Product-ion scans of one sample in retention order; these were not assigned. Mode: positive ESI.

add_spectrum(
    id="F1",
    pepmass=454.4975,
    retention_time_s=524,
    ms2=[(282.3118,4),(300.3252,100),(301.3288,24),(452.5185,16)]
)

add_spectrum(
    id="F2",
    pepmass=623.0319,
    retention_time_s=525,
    ms2=[(247.9335,4),(287.9468,4),(289.9428,8),(331.9536,11),(333.9487,5),(351.9615,8),(393.9700,24),(413.9767,14),(415.9743,13),(455.9875,20),(457.9816,6),(475.9919,21),(477.9897,38),(478.9890,4),(540.0058,100),(541.0052,9),(558.0158,33),(620.7032,29),(623.0318,96)]
)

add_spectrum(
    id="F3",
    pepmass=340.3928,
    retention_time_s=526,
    ms2=[(102.0901,2),(128.1057,1),(149.1343,1),(156.1315,1),(200.2057,1),(338.3410,21),(340.3934,100)]
)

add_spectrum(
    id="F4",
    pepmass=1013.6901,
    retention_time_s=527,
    ms2=[(181.0484,19),(333.2009,28),(335.2184,20),(558.3379,19),(575.3448,20),(587.3479,22),(589.3412,19),(601.3626,20),(613.3882,19),(615.3659,19),(699.4406,21),(701.4624,19),(711.4348,17),(737.4711,21),(739.4888,19),(740.4742,18),(741.4680,30),(753.4904,28),(755.4698,21),(757.4662,21),(795.4692,24),(813.5104,19),(837.5257,20),(851.5661,26),(853.5748,18),(865.5771,18),(883.5453,20),(885.5720,46),(886.5797,25),(907.5942,25),(923.5917,61),(924.5885,27),(925.6039,60),(926.6053,36),(1011.6735,54),(1013.6930,100)]
)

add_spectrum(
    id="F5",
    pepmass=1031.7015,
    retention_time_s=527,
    ms2=[(195.0642,11),(319.2225,15),(333.2003,15),(335.2210,21),(365.2223,15),(405.2261,12),(447.2292,12),(475.2616,17),(477.2525,11),(515.3349,15),(517.2789,11),(517.3478,15),(531.3233,16),(533.3474,11),(557.3461,11),(559.3193,14),(587.3601,11),(589.3691,12),(605.3632,12),(613.3671,12),(615.3896,11),(629.3630,19),(643.3752,14),(729.4682,15),(769.4956,13),(771.4869,14),(783.5052,11),(813.4884,14),(813.5893,16),(867.5657,12),(901.5760,18),(943.6145,82),(944.6168,47),(945.6155,18),(1029.7014,17),(1031.7058,100)]
)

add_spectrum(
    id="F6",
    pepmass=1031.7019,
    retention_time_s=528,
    ms2=[(265.1376,10),(333.1990,9),(335.2187,11),(389.2254,9),(445.2482,9),(571.3513,9),(577.3322,10),(587.3560,9),(589.3354,11),(599.3492,12),(611.3762,10),(613.3580,10),(615.3490,10),(627.3809,10),(629.3641,24),(643.3779,14),(657.3727,10),(699.4415,17),(717.4531,10),(719.4697,9),(755.4790,14),(771.4809,10),(783.4953,21),(797.5056,13),(813.4799,12),(813.5640,12),(853.5682,9),(857.5617,9),(871.5786,14),(901.5568,10),(903.5826,13),(909.5984,10),(943.5978,100),(944.6102,58),(945.6036,12),(1029.6881,10)]
)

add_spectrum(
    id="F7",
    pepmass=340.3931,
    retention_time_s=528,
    ms2=[(102.0933,1),(107.0873,1),(109.1017,1),(116.1099,2),(117.1143,1),(338.3430,20),(340.3924,100)]
)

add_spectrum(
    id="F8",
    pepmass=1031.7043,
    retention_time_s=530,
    ms2=[(335.2173,9),(405.2261,12),(557.3452,13),(573.3405,13),(587.3591,10),(589.3328,31),(590.3403,10),(603.3507,13),(629.3657,35),(630.3649,12),(643.3795,18),(715.4360,11),(723.4467,11),(739.4751,10),(741.4574,23),(742.4617,14),(743.4701,18),(755.4751,18),(756.4792,10),(757.4805,13),(759.5026,14),(781.4893,14),(783.5018,12),(813.4838,16),(814.4793,9),(853.5832,10),(867.5702,11),(869.5802,10),(871.5897,19),(872.6034,10),(901.5648,20),(902.5743,14),(903.5786,25),(943.6130,39),(944.6216,22),(1031.6985,100)]
)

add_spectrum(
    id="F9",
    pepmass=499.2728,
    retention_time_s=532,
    ms2=[(111.0854,7),(114.1376,5),(125.0978,5),(171.0140,7),(178.0562,6),(191.1107,6),(201.1701,5),(215.1241,5),(219.1764,21),(221.1545,5),(284.3406,16),(300.3329,7),(496.5624,14),(497.5453,6),(499.2761,100)]
)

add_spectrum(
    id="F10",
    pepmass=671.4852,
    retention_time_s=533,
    ms2=[(153.0535,15),(209.1158,21),(211.0592,21),(223.1299,14),(247.1307,12),(277.2201,8),(295.1541,9),(303.1524,12),(303.2290,11),(307.1516,11),(317.2050,9),(335.2228,21),(336.2213,8),(337.2714,13),(359.2561,11),(361.1965,14),(418.2661,28),(431.2747,67),(432.2832,12),(445.2945,17),(459.3028,12),(487.3394,17),(488.3417,10),(501.3684,11),(502.3634,10),(531.3667,13),(541.3834,10),(542.3947,39),(543.3951,19),(583.3946,100),(584.4047,34),(585.3958,11),(613.4745,9),(653.4756,21),(654.4775,17),(671.4835,28)]
)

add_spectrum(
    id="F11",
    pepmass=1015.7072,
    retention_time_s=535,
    ms2=[(333.2055,17),(335.2232,27),(517.3570,15),(557.3459,15),(589.3364,18),(601.3739,15),(629.3616,24),(629.3873,25),(659.3775,15),(685.4547,16),(701.4666,15),(713.4655,15),(723.4708,15),(727.4659,21),(741.4779,23),(743.5013,16),(756.4758,15),(757.4536,16),(765.4932,16),(766.4968,17),(773.4807,15),(781.4969,16),(797.4883,29),(799.5048,14),(851.5707,16),(853.5766,16),(855.6105,20),(867.5737,18),(885.5715,39),(886.5682,26),(887.5759,25),(925.6102,44),(926.6176,26),(927.6231,31),(1013.6849,70),(1015.7007,100)]
)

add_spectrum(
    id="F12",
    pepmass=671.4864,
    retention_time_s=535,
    ms2=[(207.0984,11),(263.1224,10),(335.1462,9),(337.2711,9),(543.3642,100),(544.3654,34),(545.3613,7),(583.3959,8),(671.4905,8)]
)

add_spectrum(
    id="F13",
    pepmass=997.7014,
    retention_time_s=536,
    ms2=[(335.2186,23),(433.2553,21),(447.2705,13),(449.2522,12),(503.3356,13),(505.2796,18),(555.3603,13),(573.3862,13),(605.3681,14),(617.3638,14),(627.3871,13),(629.3950,17),(685.4603,26),(727.4794,24),(739.4819,21),(740.4806,24),(741.4910,13),(757.4927,36),(758.4985,16),(779.4977,14),(781.4924,30),(796.5952,27),(797.5130,25),(798.5272,16),(821.5118,25),(851.5752,14),(869.5798,35),(870.5840,23),(871.5975,13),(891.6028,25),(892.6027,13),(909.6139,100),(910.6152,62),(911.6184,25),(979.6868,21),(997.7015,75)]
)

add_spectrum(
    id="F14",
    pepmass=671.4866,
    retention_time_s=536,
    ms2=[(207.0994,18),(263.1308,15),(335.1465,5),(337.2756,16),(418.2738,4),(543.2908,5),(543.3689,100),(544.3701,43),(545.3751,6)]
)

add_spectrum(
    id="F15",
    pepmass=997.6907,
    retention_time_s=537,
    ms2=[(335.2215,54),(505.2811,19),(557.3548,21),(597.3748,19),(667.4611,18),(669.4107,21),(685.4719,21),(701.4719,23),(717.4571,35),(727.4799,18),(739.4836,27),(740.4817,29),(741.4912,20),(757.5009,48),(758.4997,30),(769.4958,25),(779.5157,21),(781.4960,52),(782.5004,25),(796.5867,18),(797.5247,27),(797.5930,18),(819.4949,22),(821.5234,33),(851.5723,27),(852.5901,19),(869.5877,84),(870.5883,39),(889.5882,20),(891.6014,32),(907.6047,38),(908.6119,20),(909.6157,100),(910.6198,50),(911.6360,30),(979.6899,23)]
)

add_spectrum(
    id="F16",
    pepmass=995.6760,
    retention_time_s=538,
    ms2=[(247.1309,31),(335.2187,64),(445.2605,31),(485.2903,29),(517.3476,24),(573.3689,33),(575.3531,24),(597.3705,50),(627.3821,27),(645.3925,25),(669.4005,29),(685.4196,23),(685.4576,30),(709.4304,29),(710.4249,24),(717.4524,24),(725.4797,26),(739.4765,34),(757.4839,53),(758.4897,33),(781.4869,39),(797.5193,38),(811.5652,23),(819.5075,37),(821.5210,49),(851.5717,29),(869.5711,61),(870.5666,25),(889.5800,37),(890.5803,25),(891.5966,23),(907.5890,100),(908.5960,49),(909.6096,72),(910.6136,42),(995.6842,55)]
)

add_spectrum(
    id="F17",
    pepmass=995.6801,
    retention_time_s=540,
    ms2=[(317.2111,33),(333.2041,34),(335.2190,62),(405.2271,33),(405.2628,30),(445.2613,52),(485.2922,33),(505.2786,34),(555.3328,31),(557.3505,43),(571.3615,38),(573.3768,43),(597.3687,36),(613.3827,37),(629.3696,47),(630.3674,30),(667.4320,44),(669.4030,91),(670.4030,44),(683.4526,45),(685.4598,59),(693.3913,32),(717.4567,37),(737.4790,43),(739.4789,46),(757.4897,52),(763.4973,41),(779.4907,43),(781.4895,57),(861.5422,41),(869.5784,60),(870.5801,30),(907.5911,84),(908.5983,65),(909.5998,57),(995.6828,100)]
)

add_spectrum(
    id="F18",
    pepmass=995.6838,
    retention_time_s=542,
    ms2=[(207.1001,34),(333.1998,31),(335.2229,32),(445.2580,76),(555.3254,37),(557.3408,42),(597.3743,37),(605.3649,28),(628.3923,31),(629.3701,45),(653.3707,28),(669.3989,74),(670.3905,43),(683.4490,29),(685.4351,30),(709.4315,41),(710.4357,30),(737.4632,38),(741.4512,33),(757.4825,38),(763.4695,31),(779.4700,71),(781.4875,100),(782.4955,30),(821.5270,47),(822.5216,31),(849.5543,57),(861.5488,28),(867.5690,52),(869.5709,28),(907.5993,67),(908.5961,41),(909.6136,50),(910.6230,41),(950.6359,33),(995.6791,76)]
)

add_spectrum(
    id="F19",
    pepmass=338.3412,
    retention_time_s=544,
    ms2=[(95.0873,3),(96.0870,3),(97.0891,2),(100.0755,5),(107.0894,3),(109.1001,3),(110.0939,3),(121.1031,4),(125.1362,5),(128.1085,6),(138.1302,3),(149.1356,2),(157.0812,2),(226.2189,2),(242.2498,4),(251.1011,2),(270.2789,4),(296.2775,2),(296.3313,2),(300.3018,3),(303.3252,2),(320.3274,26),(321.3293,6),(338.3404,100)]
)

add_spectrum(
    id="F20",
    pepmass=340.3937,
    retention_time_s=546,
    ms2=[(95.0839,3),(96.0821,3),(102.0896,2),(112.1155,2),(114.0961,2),(124.1121,3),(135.1158,2),(138.1360,2),(149.1304,2),(163.0349,2),(193.0164,1),(197.1430,2),(214.2195,1),(215.1196,2),(252.1187,2),(254.2323,1),(270.2690,2),(320.3290,7),(321.3346,4),(338.3435,33),(340.3924,100)]
)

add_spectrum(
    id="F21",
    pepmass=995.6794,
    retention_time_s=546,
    ms2=[(247.1310,8),(335.2176,18),(445.2497,10),(497.2874,9),(509.2921,11),(580.3683,9),(597.3820,21),(667.4604,9),(668.4540,9),(669.4020,18),(670.4088,11),(685.4722,9),(709.4293,11),(721.4313,14),(733.4297,24),(734.4503,9),(739.4775,10),(757.4847,9),(791.5173,18),(792.5234,9),(797.5176,8),(803.5097,46),(804.5090,20),(809.5176,12),(811.5757,9),(821.5216,100),(822.5236,48),(823.5253,12),(835.5816,9),(873.5883,9),(891.5989,41),(892.5984,20),(893.6035,11),(909.6074,76),(910.6167,39),(911.6243,12)]
)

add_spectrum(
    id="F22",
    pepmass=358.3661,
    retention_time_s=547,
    ms2=[(268.3047,4),(282.2809,5),(282.3152,63),(283.3185,20),(284.3312,100),(285.3358,23),(296.3333,5),(355.4126,22),(356.4167,39)]
)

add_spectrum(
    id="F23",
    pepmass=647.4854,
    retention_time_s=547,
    ms2=[(100.1157,14),(155.0397,8),(157.1030,11),(173.1357,18),(177.0899,14),(193.1222,11),(195.1008,17),(198.0531,22),(211.0580,18),(223.1319,13),(247.1294,13),(277.2179,9),(282.3221,11),(309.1617,16),(335.2560,15),(336.2419,18),(340.3959,15),(378.2239,22),(391.2514,13),(394.2600,9),(407.2819,41),(463.3256,13),(469.3447,10),(477.3716,10),(503.3796,11),(507.3731,15),(508.3738,14),(517.3804,16),(518.3952,20),(531.4192,8),(559.3970,100),(560.4054,37),(561.4207,13),(629.4731,14),(645.4742,8),(647.4880,11)]
)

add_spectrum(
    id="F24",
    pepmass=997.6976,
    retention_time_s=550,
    ms2=[(317.2068,16),(335.2171,23),(445.2580,14),(469.2508,14),(539.3281,14),(557.3463,23),(597.3767,16),(613.3721,16),(629.3698,38),(630.3696,17),(669.3981,40),(670.4005,23),(681.4033,16),(685.4604,15),(693.3984,30),(699.4412,14),(739.4785,21),(740.4803,18),(757.4889,24),(763.4788,40),(764.4772,26),(765.4906,14),(781.4875,100),(782.4915,45),(783.4971,18),(797.5130,14),(821.5174,36),(822.5225,18),(851.5732,20),(852.5740,16),(869.5786,29),(891.5948,23),(909.6080,80),(910.6138,52),(911.6191,18),(997.6951,57)]
)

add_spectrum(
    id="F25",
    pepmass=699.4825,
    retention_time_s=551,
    ms2=[(109.1001,62),(111.0795,37),(133.1017,37),(135.1169,46),(137.1334,32),(148.1195,59),(149.1310,52),(155.1066,53),(159.1196,54),(163.1111,38),(173.1202,32),(189.1676,37),(197.1410,44),(199.1442,43),(211.1471,34),(265.2625,41),(289.2141,46),(329.2439,34),(379.2587,33),(413.3040,35),(421.2554,48),(454.3495,36),(473.3336,39),(487.3535,44),(511.3874,43),(527.3770,79),(529.3900,37),(577.5259,40),(578.5251,51),(599.5000,41),(600.4962,44),(602.5195,34),(681.4873,50),(682.4645,35),(683.4875,100),(699.4894,88)]
)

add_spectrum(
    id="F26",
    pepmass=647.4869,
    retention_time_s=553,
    ms2=[(95.0513,19),(110.0637,18),(138.1079,14),(153.0509,15),(159.1154,16),(181.0930,20),(185.1308,19),(200.1469,15),(215.1229,19),(226.1281,17),(229.1424,16),(232.1665,14),(235.2066,14),(255.2158,17),(258.1536,21),(261.1857,17),(261.2206,23),(263.1224,45),(265.2908,17),(284.3311,23),(287.1505,17),(313.2721,16),(335.2486,17),(340.3888,15),(349.1478,15),(380.3027,22),(380.3878,20),(389.2712,15),(401.2292,17),(435.2762,25),(474.3477,17),(519.3627,100),(550.5184,14),(618.6086,17),(645.3858,15),(645.5029,22)]
)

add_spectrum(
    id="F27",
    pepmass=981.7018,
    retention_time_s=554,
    ms2=[(317.2070,11),(319.2265,10),(335.2236,12),(415.2491,9),(581.3856,16),(597.3704,10),(640.4031,12),(651.4664,9),(669.4725,15),(671.4423,9),(685.4510,9),(711.4894,10),(723.4986,9),(724.4941,13),(725.4916,9),(741.4949,38),(742.4935,16),(764.5344,16),(779.5078,9),(780.5961,15),(781.5245,26),(805.5212,29),(806.5215,20),(852.6069,10),(853.6107,9),(865.6082,9),(875.6061,28),(876.5917,14),(876.6386,9),(877.6191,10),(893.6084,100),(894.6129,60),(895.6240,32),(963.6955,21),(964.6698,11),(981.7072,33)]
)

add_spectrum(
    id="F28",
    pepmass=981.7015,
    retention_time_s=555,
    ms2=[(317.2122,25),(319.2260,30),(335.2133,33),(501.3514,32),(503.3059,24),(557.3848,22),(559.3507,23),(573.3657,22),(589.3729,28),(629.3981,29),(630.3986,24),(667.4432,33),(669.4747,23),(671.4578,30),(685.4667,25),(723.4738,31),(741.5010,45),(742.4973,43),(764.5273,24),(765.4957,56),(781.5150,33),(781.5947,28),(782.5134,26),(805.5276,31),(835.5717,33),(853.5753,41),(853.6021,44),(854.5895,24),(875.5961,46),(876.6097,27),(891.5962,33),(893.6151,92),(894.6105,78),(895.6310,24),(963.6863,36),(981.7018,100)]
)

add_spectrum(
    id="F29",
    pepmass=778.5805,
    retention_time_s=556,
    ms2=[(121.0969,1),(149.1320,1),(184.0709,1),(209.1436,1),(233.1529,1),(271.1677,1),(347.1794,1),(359.0341,1),(433.3084,1),(451.3205,1),(453.3310,1),(491.3181,1),(496.3234,1),(598.5186,1),(617.5241,1),(778.5793,100)]
)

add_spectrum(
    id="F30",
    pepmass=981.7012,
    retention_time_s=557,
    ms2=[(319.2296,20),(335.2173,25),(502.3581,17),(541.3444,27),(557.3596,22),(651.4639,18),(667.4483,18),(669.4634,26),(670.4766,21),(685.4671,31),(701.4627,58),(702.4783,22),(713.4543,20),(723.4843,26),(724.4944,20),(741.4963,79),(742.4926,37),(753.4931,35),(763.5150,18),(765.4910,74),(766.4918,40),(780.5874,16),(781.4879,18),(782.5142,20),(799.5080,16),(835.5748,43),(836.5868,34),(853.5802,100),(854.5800,64),(875.6069,25),(891.6001,24),(892.5993,19),(893.6177,83),(894.6176,46),(895.6160,33),(981.7003,74)]
)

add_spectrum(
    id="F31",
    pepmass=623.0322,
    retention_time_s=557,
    ms2=[(204.9743,4),(245.9391,5),(269.9350,4),(287.9479,5),(289.9391,8),(290.9260,6),(291.9393,5),(300.3233,5),(311.9468,5),(331.9499,9),(333.9472,4),(351.9592,7),(352.9457,5),(373.9643,5),(393.9704,19),(395.9641,5),(413.9780,17),(415.9707,9),(455.9865,19),(457.9840,7),(475.9940,20),(477.9888,36),(478.9877,4),(540.0050,94),(541.0146,10),(558.0161,36),(559.0182,5),(620.7079,45),(623.0311,100)]
)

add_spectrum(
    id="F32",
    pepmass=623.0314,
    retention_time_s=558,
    ms2=[(289.9421,6),(290.9295,4),(300.3238,6),(311.9472,5),(331.9512,10),(333.9499,4),(351.9610,6),(373.9656,4),(393.9696,23),(413.9745,12),(415.9716,12),(455.9867,22),(457.9792,6),(475.9934,20),(477.9877,32),(540.0039,100),(541.0111,11),(558.0200,33),(620.7045,44),(623.0322,96)]
)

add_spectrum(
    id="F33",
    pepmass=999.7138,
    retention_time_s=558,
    ms2=[(265.1371,18),(317.2084,28),(319.2255,15),(335.2191,36),(336.2244,17),(423.2379,15),(429.2607,21),(503.3320,14),(517.3572,19),(585.3738,17),(587.3571,17),(617.4148,15),(627.3890,21),(628.3845,19),(629.4045,15),(639.3859,28),(645.3967,17),(657.4044,18),(669.4078,22),(687.4897,15),(697.4170,26),(698.4543,18),(723.4659,15),(727.4717,21),(727.5093,16),(739.4655,28),(767.4953,19),(809.5215,20),(823.5311,50),(824.5316,25),(893.6119,39),(894.6094,17),(911.6203,100),(912.6268,60),(913.6334,22),(999.7144,44)]
)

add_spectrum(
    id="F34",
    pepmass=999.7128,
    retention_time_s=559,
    ms2=[(247.1295,19),(265.1348,15),(317.2067,20),(335.2200,33),(415.2413,17),(429.2572,13),(433.2575,19),(445.2551,14),(487.2691,15),(489.2796,12),(505.2831,18),(531.3051,12),(533.3395,15),(571.3615,17),(599.3905,20),(627.3882,18),(628.3923,16),(639.3788,14),(640.3942,14),(651.3882,16),(669.3958,31),(697.4229,19),(727.4754,15),(739.4780,28),(740.4726,13),(757.4871,22),(783.5170,12),(823.5339,85),(824.5343,42),(825.5302,15),(893.6127,33),(894.6205,23),(911.6254,100),(912.6276,62),(913.6290,22),(999.7148,56)]
)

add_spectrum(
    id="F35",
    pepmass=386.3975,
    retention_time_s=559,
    ms2=[(267.2681,4),(282.3156,97),(283.3159,18),(284.3293,90),(285.3367,13),(300.3253,100),(301.3281,20),(368.3853,25),(369.3849,4),(386.3944,4)]
)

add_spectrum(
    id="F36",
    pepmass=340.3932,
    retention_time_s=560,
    ms2=[(107.0919,2),(111.1207,2),(165.0501,2),(165.0905,2),(170.1927,2),(173.0365,2),(275.3400,2),(284.2866,2),(322.3436,3),(323.3549,2),(338.3296,2),(338.3827,2),(340.3931,100)]
)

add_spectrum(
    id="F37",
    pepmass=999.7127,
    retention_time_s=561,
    ms2=[(181.0463,20),(195.0618,15),(265.1401,19),(281.1364,18),(335.2208,29),(337.1615,15),(353.1565,23),(433.2610,15),(445.2564,15),(475.2693,15),(493.2802,20),(501.2820,14),(557.3452,25),(599.3597,15),(605.3602,17),(615.3836,15),(627.3879,15),(629.3713,22),(645.4015,18),(657.4001,16),(669.3945,28),(685.4543,15),(727.4940,16),(739.4905,17),(757.4926,16),(763.4791,20),(781.4944,51),(782.4941,28),(823.5320,47),(824.5554,18),(869.5764,24),(893.6150,17),(894.6211,21),(911.6237,100),(912.6264,56),(999.7108,69)]
)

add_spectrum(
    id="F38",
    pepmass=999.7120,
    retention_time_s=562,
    ms2=[(207.1007,21),(335.2202,27),(405.2233,22),(445.2590,36),(539.3350,21),(557.3487,29),(587.3546,21),(588.3597,23),(599.3527,22),(605.3686,31),(617.3599,21),(629.3638,65),(630.3774,23),(645.3940,31),(669.3962,52),(670.4102,27),(685.4594,41),(699.4409,34),(717.4549,32),(739.4775,53),(740.4771,41),(757.4868,59),(758.4899,21),(763.4783,23),(781.4877,46),(783.5019,54),(784.5065,21),(851.5668,33),(853.5783,25),(869.5754,38),(871.5876,28),(872.5891,22),(911.6201,98),(912.6195,50),(913.6291,21),(999.7122,100)]
)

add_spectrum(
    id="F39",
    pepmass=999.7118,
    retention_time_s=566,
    ms2=[(335.2184,16),(405.2205,11),(417.2281,13),(429.2243,18),(445.2615,14),(557.3380,13),(559.3585,13),(573.3401,16),(589.3383,39),(590.3401,15),(629.3663,100),(630.3660,38),(631.3834,15),(685.4630,15),(687.4667,12),(699.4444,12),(723.4510,20),(725.4649,12),(739.4670,11),(741.4602,30),(742.4625,17),(743.4739,34),(744.4774,14),(749.5194,13),(757.4883,12),(759.4965,13),(783.5024,13),(851.5851,11),(853.5920,17),(869.5727,11),(871.5905,38),(872.5972,20),(909.6062,35),(910.6038,14),(997.6940,22),(999.7089,43)]
)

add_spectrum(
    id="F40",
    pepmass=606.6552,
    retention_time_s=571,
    ms2=[(118.1279,2),(125.1065,2),(137.1418,3),(149.1291,2),(155.1505,2),(240.2630,2),(267.2700,9),(282.3161,3),(284.3076,2),(284.3328,2),(285.3438,2),(286.3174,2),(296.3283,4),(297.3395,2),(298.3393,2),(300.3197,3),(308.2999,2),(321.1477,3),(322.3231,2),(323.2082,4),(323.3304,5),(324.3367,2),(326.3778,2),(338.3717,2),(340.3944,3),(352.3869,5),(355.3927,2),(396.3201,2),(505.5037,2),(567.4254,2),(590.6180,2),(590.6667,2),(603.4815,2),(604.6301,3),(604.6663,4),(606.6559,100)]
)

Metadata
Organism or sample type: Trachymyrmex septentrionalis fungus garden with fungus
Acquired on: maXis
Study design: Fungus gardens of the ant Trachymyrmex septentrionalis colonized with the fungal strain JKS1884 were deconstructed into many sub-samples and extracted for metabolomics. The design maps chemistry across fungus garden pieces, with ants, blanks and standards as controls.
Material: fungus garden
Strain: JKS1884
Method: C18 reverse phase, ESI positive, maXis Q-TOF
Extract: dichloromethane-methanol 2:1
Dataset: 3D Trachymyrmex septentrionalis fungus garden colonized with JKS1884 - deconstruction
